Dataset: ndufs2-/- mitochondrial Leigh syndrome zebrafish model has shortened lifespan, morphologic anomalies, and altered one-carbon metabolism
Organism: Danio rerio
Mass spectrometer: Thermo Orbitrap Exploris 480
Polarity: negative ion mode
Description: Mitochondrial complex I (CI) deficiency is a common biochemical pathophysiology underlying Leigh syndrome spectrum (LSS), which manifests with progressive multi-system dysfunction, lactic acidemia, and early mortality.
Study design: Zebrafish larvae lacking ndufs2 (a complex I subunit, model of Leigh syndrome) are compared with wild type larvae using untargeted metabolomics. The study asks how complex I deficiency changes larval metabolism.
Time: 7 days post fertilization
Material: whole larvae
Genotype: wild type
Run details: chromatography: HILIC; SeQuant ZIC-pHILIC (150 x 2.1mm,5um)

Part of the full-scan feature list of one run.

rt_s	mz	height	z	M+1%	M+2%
438	287.053	3.0e5	-	-	-
438	235.997	2.9e5	-	-	-
438	303.055	2.9e5	-	-	-
438	562.767	2.5e5	-	-	-
438	116.973	2.4e5	-	-	-
438	211.084	2.3e5	-	-	-
438	257.240	2.2e5	-	-	-
438	160.842	2.1e5	-	-	-
438	161.057	1.9e5	-	-	-
438	887.888	1.7e5	-	-	-
438	431.179	1.5e5	-	-	-
438	789.904	1.1e5	-	-	-
439	308.117	1.9e6	1	12	-
439	226.013	1.8e6	-	-	-
439	196.073	1.7e6	-	-	-
439	242.080	1.7e6	-	-	-
439	111.009	1.5e6	-	-	-
439	112.988	8.8e5	-	-	-
439	347.085	8.4e5	-	-	-
439	447.185	7.8e5	-	-	-
439	246.948	7.4e5	-	-	-
439	248.946	6.0e5	-	-	-
439	228.010	5.9e5	-	-	-
439	145.015	5.3e5	-	-	-
439	136.892	3.6e5	-	-	-
439	317.032	3.4e5	-	-	-
439	218.031	2.7e5	-	-	-
439	195.811	2.7e5	-	-	-
439	319.127	2.2e5	-	-	-
439	83.014	2.2e5	-	-	-
439	276.058	2.1e5	-	-	-
439	372.226	1.9e5	-	-	-
439	144.031	1.7e5	-	-	-
439	202.084	1.6e5	-	-	-
439	192.024	1.6e5	-	-	-
441	171.030	1.4e6	-	-	-
441	323.080	1.1e6	-	-	-
441	166.014	7.3e5	-	-	-
441	279.005	6.7e5	-	-	-
441	357.032	4.9e5	-	-	-
441	307.120	4.7e5	-	-	-
441	279.076	4.5e5	-	-	-
441	733.336	4.3e5	2	85	-
441	359.049	3.8e5	-	-	-
441	347.077	3.6e5	-	-	-
441	322.084	2.6e5	-	-	-
441	335.044	2.5e5	-	-	-
441	204.995	2.2e5	-	-	-
441	233.078	2.0e5	-	-	-
441	327.182	1.8e5	-	-	-
442	168.036	1.4e6	-	-	-
442	185.046	1.3e6	-	-	-
442	336.047	1.2e6	-	-	-
442	112.052	1.2e6	-	-	-
442	264.090	1.1e6	-	-	-
442	165.006	1.0e6	-	-	-
442	225.089	7.2e5	-	-	-
442	206.031	3.7e5	-	-	-
442	411.128	3.0e5	-	-	-
442	782.351	2.4e5	-	-	-
442	824.342	2.1e5	-	-	-
442	221.025	2.0e5	-	-	-
444	189.089	1.2e6	-	-	-
444	149.072	1.1e6	-	-	-
444	202.998	8.6e5	-	-	-
444	224.980	7.8e5	-	-	-
444	303.059	7.5e5	-	-	-
444	124.015	6.6e5	-	-	-
444	149.046	6.4e5	-	-	-
444	413.072	6.4e5	-	-	-
444	191.068	6.1e5	-	-	-
444	821.388	5.5e5	-	-	-
444	561.245	4.0e5	-	-	-
444	131.047	3.9e5	-	-	-
444	465.137	3.8e5	-	-	-
444	154.018	3.6e5	-	-	-
444	451.127	3.3e5	-	-	-
444	734.339	3.0e5	-	-	-
445	261.132	9.7e5	-	-	-
445	131.060	7.4e5	-	-	-
445	212.066	4.8e5	-	-	-
445	424.124	3.9e5	-	-	-
447	559.248	1.8e6	-	-	-
447	310.126	1.7e6	-	-	-
447	167.019	1.6e6	-	-	-
447	387.166	1.5e6	-	-	-
447	188.021	1.4e6	-	-	-
447	346.083	1.3e6	-	-	-
447	239.115	8.9e5	-	-	-
447	1083.527	7.8e5	-	-	-
447	283.114	7.7e5	-	-	-
447	450.078	7.2e5	-	-	-
447	371.085	6.5e5	-	-	-
447	554.212	6.1e5	-	-	-
447	163.025	5.7e5	-	-	-
447	425.076	4.2e5	-	-	-
447	89.038	3.5e5	-	-	-
447	190.018	3.1e5	-	-	-
447	152.996	1.8e5	-	-	-
448	163.073	1.9e6	-	-	-
448	808.382	7.0e5	2	66	-
448	376.137	6.5e5	-	-	-
448	164.072	5.3e5	-	-	-
448	88.042	4.3e5	-	-	-
448	895.320	3.2e5	-	-	-
448	166.044	3.0e5	-	-	-
448	96.021	2.9e5	-	-	-
449	203.065	1.4e6	-	-	-
449	143.035	1.1e6	-	-	-
449	131.035	6.9e5	-	-	-
449	203.262	5.9e5	-	-	-
449	460.160	5.5e5	-	-	-
449	939.959	4.3e5	-	-	-
451	85.030	1.5e6	-	-	-
451	137.036	9.5e5	-	-	-
451	346.066	9.0e5	-	-	-
451	173.046	8.8e5	-	-	-
451	170.022	7.6e5	-	-	-
451	241.030	6.8e5	-	-	-
451	139.004	6.8e5	-	-	-
451	108.021	6.0e5	-	-	-
451	87.045	5.6e5	-	-	-
451	276.989	5.5e5	-	-	-
451	263.012	5.3e5	-	-	-
451	365.052	5.2e5	-	-	-
451	93.046	4.2e5	-	-	-
451	116.036	3.3e5	-	-	-
451	874.407	3.0e5	-	-	-
452	109.030	1.8e6	-	-	-
452	167.035	1.7e6	-	-	-
452	938.455	1.6e6	2	66	-
452	145.051	1.6e6	-	-	-
452	95.014	1.4e6	-	-	-
452	261.015	1.4e6	-	-	-
452	141.056	8.6e5	-	-	-
452	80.965	8.5e5	-	-	-
452	115.004	8.4e5	-	-	-
452	110.976	8.4e5	-	-	-
452	226.778	7.1e5	-	-	-
452	141.020	6.4e5	-	-	-
452	202.851	6.0e5	-	-	-
452	139.040	5.6e5	-	-	-
452	274.178	5.4e5	-	-	-
452	151.407	2.8e5	-	-	-
452	151.449	2.3e5	-	-	-
454	201.041	1.7e6	-	-	-
454	140.012	1.5e6	-	-	-
454	87.009	1.4e6	-	-	-
454	226.777	1.1e6	-	-	-
454	155.060	1.0e6	-	-	-
454	236.078	1.0e6	-	-	-
454	1059.045	8.2e5	2	124	-
454	214.014	7.3e5	-	-	-
454	152.012	6.9e5	-	-	-
454	290.089	6.9e5	-	-	-
454	245.959	6.6e5	-	-	-
454	199.025	4.9e5	-	-	-
454	130.958	3.3e5	-	-	-
454	116.026	3.2e5	-	-	-
454	285.272	3.1e5	-	-	-
455	303.052	1.5e6	-	-	-
455	123.009	8.5e5	-	-	-
455	125.025	7.1e5	-	-	-
455	197.940	5.3e5	-	-	-
455	113.000	4.7e5	-	-	-
455	83.050	3.7e5	-	-	-
455	367.047	3.6e5	-	-	-
455	197.808	3.4e5	-	-	-
455	151.438	2.3e5	-	-	-
457	181.966	1.5e6	-	-	-
457	229.053	1.2e6	-	-	-
457	328.071	1.1e6	-	-	-
457	169.015	1.0e6	-	-	-
457	521.034	7.6e5	-	-	-
457	395.084	7.1e5	-	-	-
457	279.077	6.5e5	-	-	-
457	183.030	5.6e5	-	-	-
457	177.041	4.2e5	-	-	-
458	433.114	2.0e6	-	-	-
458	286.979	1.9e6	-	-	-
458	307.030	1.7e6	-	-	-
458	413.135	6.1e5	-	-	-
458	273.000	5.6e5	-	-	-
458	626.063	5.2e5	-	-	-
458	505.107	4.5e5	-	-	-
458	183.963	3.9e5	-	-	-
458	306.034	3.9e5	-	-	-
458	537.008	3.6e5	-	-	-
458	327.037	3.5e5	-	-	-
458	228.057	3.2e5	-	-	-
458	185.119	3.1e5	-	-	-
458	1121.552	2.1e5	-	-	-
458	87.045	2.0e5	-	-	-
459	874.097	1.7e6	1	23	31
459	501.048	1.1e6	-	-	-
459	125.005	7.6e5	-	-	-
459	1124.127	6.0e5	-	-	-
459	751.078	5.8e5	-	-	-
459	646.049	4.4e5	-	-	-
459	874.908	4.3e5	-	-	-
